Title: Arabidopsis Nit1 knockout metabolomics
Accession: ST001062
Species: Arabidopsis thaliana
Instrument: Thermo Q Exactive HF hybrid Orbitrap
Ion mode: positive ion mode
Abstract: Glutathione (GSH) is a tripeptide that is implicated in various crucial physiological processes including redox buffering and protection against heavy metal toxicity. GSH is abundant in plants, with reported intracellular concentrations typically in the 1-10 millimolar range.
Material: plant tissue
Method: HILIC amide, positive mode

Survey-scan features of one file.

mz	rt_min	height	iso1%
364.0659	9.50	1.4e6	-
175.1434	9.51	1.6e6	-
351.1878	9.52	1.5e6	-
100.0758	9.53	7.0e6	-
293.2339	9.53	2.0e6	25
147.0670	9.53	1.9e6	-
296.0981	9.53	1.2e6	-
203.1028	9.53	4.3e6	12
318.2028	9.53	2.5e6	9
70.0653	9.54	7.6e6	6
306.2028	9.54	1.4e6	-
97.0762	9.54	1.4e6	-
409.2299	9.55	2.0e6	-
325.0012	9.55	1.5e6	-
102.0553	9.55	9.3e6	-
260.0535	9.56	2.6e6	-
273.1196	9.57	3.4e6	-
72.0809	9.57	3.1e6	-
355.0118	9.57	1.3e6	-
264.1081	9.58	1.7e6	-
304.1506	9.59	5.1e6	11
264.1922	9.59	2.5e6	17
102.0551	9.60	8.7e6	-
100.0758	9.60	7.0e6	7
204.1346	9.60	4.7e6	-
134.1006	9.60	1.1e7	2
411.2719	9.60	7.6e6	24
117.0741	9.60	6.1e6	-
73.2938	9.60	4.1e6	-
73.2952	9.60	2.5e6	-
315.1850	9.60	1.4e6	-
424.1025	9.61	4.7e6	14
304.2234	9.61	4.2e6	16
262.1037	9.61	3.3e6	12
355.1550	9.61	2.8e6	18
138.0895	9.61	2.1e6	-
259.2498	9.61	1.5e6	-
134.0944	9.61	1.4e6	-
133.0914	9.61	1.2e6	-
476.2487	9.61	1.2e6	15
221.1498	9.62	3.7e6	12
72.0809	9.62	2.0e6	-
74.0965	9.63	1.8e6	-
119.0817	9.63	1.5e6	-
204.1345	9.65	8.6e6	11
437.2246	9.65	2.2e6	20
393.2348	9.66	5.2e6	19
343.1239	9.66	3.2e6	11
102.0552	9.67	7.2e6	-
538.1278	9.67	1.3e6	20
286.1400	9.67	3.2e6	12
351.2129	9.67	1.8e6	18
221.1135	9.67	1.5e6	-
471.1825	9.68	4.2e6	-
118.0864	9.68	3.0e6	-
235.1291	9.68	2.6e6	-
127.0391	9.68	1.3e6	-
248.0880	9.69	1.9e6	-
123.0554	9.69	6.2e6	8
332.5622	9.70	7.7e6	25
203.1029	9.70	1.4e6	-
258.1103	9.70	1.3e6	-
298.0972	9.71	1.4e6	-
136.0619	9.71	1.4e6	-
261.0374	9.71	1.0e7	6
98.9843	9.71	6.6e6	-
455.1511	9.71	2.6e6	18
109.0286	9.71	1.4e6	-
258.1452	9.71	1.3e6	19
243.0267	9.72	8.9e6	6
207.0056	9.72	4.4e6	7
521.0673	9.72	2.7e6	13
278.0639	9.73	1.1e7	7
127.0391	9.73	1.0e7	7
502.1165	9.73	7.8e6	17
123.0554	9.73	6.2e6	-
88.0759	9.73	4.8e6	-
332.1456	9.73	2.8e6	11
98.9843	9.74	6.9e6	-
119.0817	9.74	3.7e6	6
248.1243	9.74	3.2e6	9
200.0320	9.74	1.8e6	-
374.1297	9.74	8.1e6	13
102.0551	9.74	7.0e6	-
293.1170	9.74	6.5e6	12
309.1296	9.74	6.0e6	-
231.0979	9.74	2.8e6	-
264.1921	9.74	1.3e6	-
74.0965	9.76	1.8e6	-
205.1185	9.76	1.6e6	-
285.1197	9.77	3.1e6	11
304.1509	9.78	5.7e6	-
305.1347	9.78	1.9e6	-
276.1558	9.78	1.8e6	15
407.1271	9.78	1.7e6	-
279.1554	9.78	1.6e6	-
262.1402	9.78	1.3e6	-
265.1398	9.78	4.2e6	11
601.2095	9.79	2.4e6	22
301.6543	9.80	2.1e6	28
428.1404	9.80	1.6e6	19
458.1510	9.80	1.3e6	-
138.0894	9.81	2.5e6	-
405.1621	9.81	1.8e6	-
359.0854	9.81	1.6e6	-
130.0500	9.82	1.1e7	5
662.2147	9.82	5.1e6	28
293.0983	9.82	4.6e6	13
391.1498	9.82	3.1e6	18
187.0004	9.82	2.9e6	-
295.1139	9.82	2.8e6	-
84.0445	9.82	2.6e6	7
235.0928	9.82	2.0e6	14
316.6594	9.82	1.4e6	-
275.1717	9.82	1.4e6	13
207.0978	9.83	3.3e6	11
513.0963	9.83	2.6e6	17
339.1403	9.83	1.9e6	14
309.1659	9.83	1.5e6	13
248.0220	9.83	1.4e6	-
422.0868	9.84	1.6e6	-
325.0704	9.84	1.5e6	-
210.0612	9.84	1.4e6	-
240.0717	9.84	1.4e6	-
262.1402	9.85	3.8e6	11
290.1463	9.85	3.1e6	13
133.0609	9.85	2.3e6	-
74.0965	9.86	1.7e6	-
251.1604	9.87	5.7e6	10
100.0758	9.88	7.0e6	-
144.0657	9.89	5.7e6	5
168.0657	9.89	4.3e6	9
298.1878	9.89	3.1e6	13
608.0896	9.89	2.6e6	21
126.0551	9.89	1.7e6	-
96.0445	9.90	2.0e6	-
349.1359	9.90	2.1e6	12
469.2146	9.90	1.9e6	29
180.0881	9.91	3.0e6	6
323.1089	9.92	3.5e6	13
293.7000	9.93	1.7e6	29
88.0758	9.94	5.3e6	-
486.1457	9.94	3.7e6	20
130.0500	9.95	1.1e7	-
295.1504	9.95	1.1e7	12
309.1660	9.95	5.0e6	11
118.0864	9.95	3.6e6	-
102.0551	9.95	2.9e6	-
84.0445	9.95	2.8e6	-
116.0708	9.95	1.9e6	-
74.0965	9.95	1.9e6	-
74.0602	9.95	1.8e6	-
378.2246	9.96	2.4e6	42
390.0802	9.96	1.6e6	11
205.0823	9.97	3.1e6	-
455.1514	9.97	2.3e6	19
100.0758	9.98	6.7e6	-
444.1354	9.98	3.2e6	18
513.2047	9.98	2.6e6	21
414.1249	9.98	2.3e6	14
148.0604	9.98	2.0e6	9
536.1831	9.98	1.8e6	15
422.0367	9.98	1.3e6	-
102.0554	9.98	2.1e6	-
357.0622	9.98	1.3e6	20
76.0356	9.99	1.4e6	-
196.0642	9.99	1.4e6	-
471.1464	10.00	5.9e6	24
286.1401	10.01	1.1e7	14
76.0359	10.01	6.6e6	-
76.0373	10.01	4.3e6	-
110.0084	10.01	2.8e6	-
370.7018	10.01	1.8e6	32
185.0923	10.01	1.7e6	-
261.0373	10.01	1.4e6	-
455.2353	10.02	2.9e6	20
480.8994	10.02	2.8e6	87
424.0874	10.02	2.1e6	27
218.1865	10.02	2.0e6	-
326.1199	10.03	8.4e6	22
100.0758	10.03	6.4e6	-
72.0809	10.03	3.0e6	7
301.2238	10.03	1.3e6	-
112.1122	10.04	9.8e6	8
123.0404	10.04	5.5e6	-
147.1626	10.04	4.4e6	8
84.0809	10.04	2.1e6	-
94.5453	10.04	2.0e6	-
129.0202	10.05	1.0e7	7
200.9733	10.05	2.0e6	20
218.9839	10.05	1.5e6	10
268.9482	10.05	1.4e6	28
68.9823	10.05	1.4e6	-
314.9538	10.05	1.3e6	35
192.0620	10.05	7.7e6	9
355.9804	10.05	5.8e6	39
337.9698	10.05	4.7e6	-
423.9553	10.05	3.9e6	-
378.9964	10.05	3.8e6	34
91.5425	10.05	3.8e6	-
82.0139	10.05	3.3e6	-
309.9747	10.05	3.2e6	-
95.0440	10.05	2.7e6	-
425.9528	10.05	2.4e6	37
94.5456	10.05	2.2e6	-
424.9564	10.05	2.0e6	-
338.9710	10.05	1.9e6	-
155.0302	10.05	1.9e6	14
286.9589	10.05	1.7e6	-
170.0463	10.05	1.6e6	15
214.1401	10.05	1.6e6	-
141.0510	10.05	1.6e6	-
339.9667	10.05	1.6e6	25
310.9759	10.05	1.5e6	-
124.0413	10.05	1.5e6	-
182.9626	10.05	1.5e6	-
427.0957	10.05	1.5e6	-
384.9528	10.05	1.4e6	-
311.9721	10.05	1.3e6	18
244.0240	10.06	6.2e6	13
83.5360	10.06	3.2e6	-
83.0375	10.06	2.8e6	-
402.9634	10.06	2.6e6	43
171.0436	10.06	2.5e6	-
73.5318	10.06	2.0e6	-
293.9619	10.06	1.9e6	28
94.5470	10.06	1.6e6	-
125.0381	10.06	1.6e6	-
71.0292	10.06	1.4e6	-
100.0245	10.06	1.4e6	-
221.0080	10.07	1.0e7	12
589.0325	10.07	6.5e6	33
179.9814	10.07	2.9e6	13
276.9649	10.07	2.7e6	15
368.9399	10.07	2.3e6	32
161.9707	10.07	1.9e6	8
405.0100	10.07	1.0e7	10
584.0897	10.07	5.8e6	19
422.0366	10.07	3.6e6	11
130.0500	10.08	2.7e6	-
112.1122	10.09	8.5e6	-
72.0809	10.09	4.9e6	-
131.1293	10.09	2.6e6	-
102.0551	10.09	2.5e6	-
146.1708	10.09	2.4e6	-
84.0446	10.09	2.2e6	-
116.0708	10.09	1.8e6	-
329.0531	10.09	1.7e6	-
318.0683	10.10	9.9e6	32
147.0765	10.10	5.3e6	6
156.0770	10.10	5.3e6	8
308.0813	10.10	5.0e6	23
635.1294	10.10	4.5e6	43
337.1723	10.10	3.0e6	12
275.2082	10.10	2.6e6	15
413.2136	10.10	2.1e6	20
319.0668	10.10	2.0e6	26
647.2150	10.10	2.0e6	-
631.2679	10.10	2.0e6	27
263.0878	10.10	1.9e6	-
218.1866	10.10	1.8e6	-
261.1925	10.10	1.6e6	-
164.0742	10.10	1.4e6	-
68.1272	10.10	1.4e6	-
466.2038	10.11	3.1e6	22
160.1810	10.13	8.7e6	-
72.0809	10.13	3.8e6	6
278.2079	10.13	2.7e6	-
278.5729	10.13	2.3e6	21
291.0762	10.13	1.6e6	-
556.1385	10.13	1.6e6	17
100.0758	10.15	7.2e6	-
744.0838	10.15	1.4e6	26
123.0554	10.16	2.9e6	8
234.1816	10.17	6.5e6	10
118.0653	10.17	1.6e6	-
388.1101	10.17	1.6e6	32
128.0194	10.20	6.0e6	-
100.0758	10.20	7.3e6	-
536.1831	10.22	2.1e6	16
158.0272	10.23	5.6e6	-
130.0501	10.24	2.9e6	-
123.0554	10.27	2.3e6	-
102.0551	10.27	2.1e6	-
72.0809	10.28	4.8e6	4
74.0602	10.29	2.0e6	-
112.1122	10.30	1.0e7	7
255.9444	10.30	1.1e7	5
214.9178	10.30	1.1e7	3
232.9285	10.30	5.4e6	3
273.9550	10.30	5.1e6	5
147.1627	10.30	4.8e6	7
90.5260	10.30	3.1e6	-
99.5313	10.30	3.0e6	-
79.0180	10.30	2.4e6	-
130.1421	10.30	1.9e6	-
203.2233	10.30	1.8e6	-
385.9024	10.30	1.8e6	-
129.9791	10.30	1.8e6	-
88.0233	10.30	1.7e6	-
344.8759	10.30	1.7e6	-
362.8865	10.30	1.5e6	-
84.0809	10.30	1.3e6	-
88.9527	10.30	1.3e6	-
239.9668	10.30	1.2e6	-
185.0236	10.31	3.8e6	3
296.9711	10.31	3.3e6	-
208.0396	10.31	1.5e6	-
102.9704	10.31	1.5e6	-
111.0393	10.31	1.4e6	-
112.1122	10.32	9.2e6	8
143.9971	10.33	1.0e7	-
88.0758	10.36	5.5e6	-
84.0445	10.36	2.6e6	-
123.0554	10.36	2.4e6	-
118.0864	10.38	2.5e6	-
141.0005	10.42	2.1e6	-
84.0445	10.45	2.1e6	-
146.1586	10.46	1.9e6	-
74.0965	10.46	1.6e6	-
84.9598	10.46	7.9e6	-
84.0445	10.49	2.4e6	-
88.0758	10.49	5.6e6	-
112.1122	10.49	5.6e6	-
151.0354	10.49	3.8e6	-
123.0554	10.49	2.2e6	-
118.0652	10.49	1.7e6	-
84.9598	10.50	6.0e6	-
61.0399	10.50	2.0e6	-
118.0652	10.54	1.7e6	-
146.1588	10.55	1.7e6	-
72.0809	10.56	2.3e6	-
88.0758	10.62	5.8e6	-
118.0653	10.62	1.7e6	-
100.0758	10.63	7.7e6	-
125.9864	10.66	6.7e6	-
123.0554	10.66	1.7e6	-
88.0758	10.66	5.5e6	-
84.9598	10.66	3.3e6	-
118.0864	10.66	2.9e6	-
130.0500	10.66	2.2e6	-
118.0864	10.74	3.3e6	-
84.0445	10.74	2.4e6	-
102.0551	10.74	2.0e6	-
123.0554	10.74	1.7e6	-
74.0965	10.75	1.7e6	-
88.0758	10.75	6.0e6	-
125.9864	10.76	6.0e6	-
130.0500	10.78	2.4e6	-
84.0445	10.83	2.3e6	-
112.1122	10.84	3.2e6	-
147.0764	10.86	2.9e6	-
72.0809	10.86	2.2e6	-
118.0653	10.86	1.9e6	-
74.0965	10.86	1.7e6	-
116.0708	10.86	1.3e6	-
84.9598	10.87	2.2e6	-
88.0758	10.89	6.0e6	-
175.1192	10.91	6.7e6	7
125.9864	10.91	4.5e6	-
112.1122	10.91	3.9e6	-
130.0500	10.91	2.7e6	-
156.0769	10.92	1.6e6	-
130.0501	10.93	2.6e6	-
123.0554	10.93	1.7e6	-
118.0653	10.93	1.7e6	-
88.0758	10.94	6.3e6	-
118.0864	10.94	3.1e6	-
147.0765	10.94	2.8e6	-
72.0809	10.94	2.0e6	-
74.0602	10.94	1.5e6	-
74.0965	10.95	1.6e6	-
84.9598	11.00	2.0e6	-
74.0967	11.00	1.5e6	-
118.0864	11.01	3.3e6	-
102.0551	11.01	1.9e6	-
118.0653	11.01	1.6e6	-
123.0554	11.01	1.4e6	-
84.0446	11.02	2.3e6	-
118.0864	11.03	3.3e6	-
74.0602	11.04	1.3e6	-
88.0759	11.06	6.6e6	-
74.0966	11.06	2.1e6	-
123.0555	11.06	1.5e6	-
74.0602	11.07	1.8e6	-
61.0400	11.07	2.1e6	-
72.0809	11.07	1.7e6	-
118.0864	11.08	3.5e6	-
147.0765	11.08	2.9e6	-
84.0446	11.08	2.8e6	-
177.0872	11.08	2.6e6	-
112.1122	11.08	2.3e6	-
263.0878	11.08	1.3e6	-
125.9864	11.11	2.7e6	-
84.9598	11.13	1.3e6	-
102.0552	11.14	1.4e6	-
72.0809	11.16	1.3e6	-
88.0758	11.17	6.4e6	-
125.9864	11.17	2.7e6	-
102.0551	11.17	1.7e6	-
